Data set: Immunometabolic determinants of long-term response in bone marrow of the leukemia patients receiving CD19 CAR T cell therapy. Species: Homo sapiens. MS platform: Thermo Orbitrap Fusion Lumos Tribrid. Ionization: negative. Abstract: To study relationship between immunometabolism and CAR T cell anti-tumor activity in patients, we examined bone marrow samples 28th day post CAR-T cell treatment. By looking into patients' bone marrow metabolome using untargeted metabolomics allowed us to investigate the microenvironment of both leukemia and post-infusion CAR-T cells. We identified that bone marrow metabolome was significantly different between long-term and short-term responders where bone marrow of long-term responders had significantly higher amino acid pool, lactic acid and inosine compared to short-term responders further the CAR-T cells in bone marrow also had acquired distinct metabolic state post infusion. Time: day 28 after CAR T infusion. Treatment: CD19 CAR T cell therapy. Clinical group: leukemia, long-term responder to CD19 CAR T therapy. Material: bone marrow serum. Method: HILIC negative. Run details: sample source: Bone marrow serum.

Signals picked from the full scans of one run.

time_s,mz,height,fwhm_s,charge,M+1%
508,77.0546,9.6e4,5,-,-
508,133.0142,7.9e4,8,-,-
508,114.0275,7.7e4,2,-,-
508,195.0449,1.3e6,4,1,7
508,291.1311,1.1e6,4,1,11
508,191.0198,1.1e6,4,1,6
508,121.0444,8.8e5,6,1,5
508,146.0589,7.3e5,4,-,-
508,117.0193,6.5e5,7,1,6
508,195.0510,5.2e5,20,1,7
508,109.0407,4.9e5,4,1,6
508,101.0720,4.8e5,4,1,7
508,296.9947,3.9e5,4,1,13
508,314.0213,3.0e5,4,1,17
508,374.0424,2.6e5,4,1,18
508,84.0454,1.9e5,4,-,-
508,171.0662,1.8e5,4,-,-
508,135.0299,1.8e5,5,-,-
508,173.0091,1.4e5,4,-,-
508,82.0298,1.3e5,4,-,-
508,146.0700,1.1e5,3,-,-
508,111.0087,1.0e5,4,-,-
509,73.0294,8.4e5,59,-,-
509,161.0091,3.8e5,4,-,-
509,493.1205,1.0e5,4,1,19
509,475.1476,9.3e4,4,-,-
509,329.0871,2.1e5,5,1,13
509,162.0155,1.8e5,4,-,-
509,649.2165,1.8e5,3,1,23
509,74.0357,1.1e5,4,-,-
510,227.1038,3.9e5,5,1,11
510,245.1143,3.6e5,4,1,13
510,395.1161,3.0e5,3,1,13
510,203.0205,3.0e5,8,-,-
510,267.0963,2.4e5,3,-,-
510,371.0717,1.7e5,4,1,11
510,435.1477,1.1e5,3,-,-
510,205.0175,1.0e5,8,-,-
511,319.0271,7.4e5,4,1,11
511,293.1144,4.3e5,3,1,15
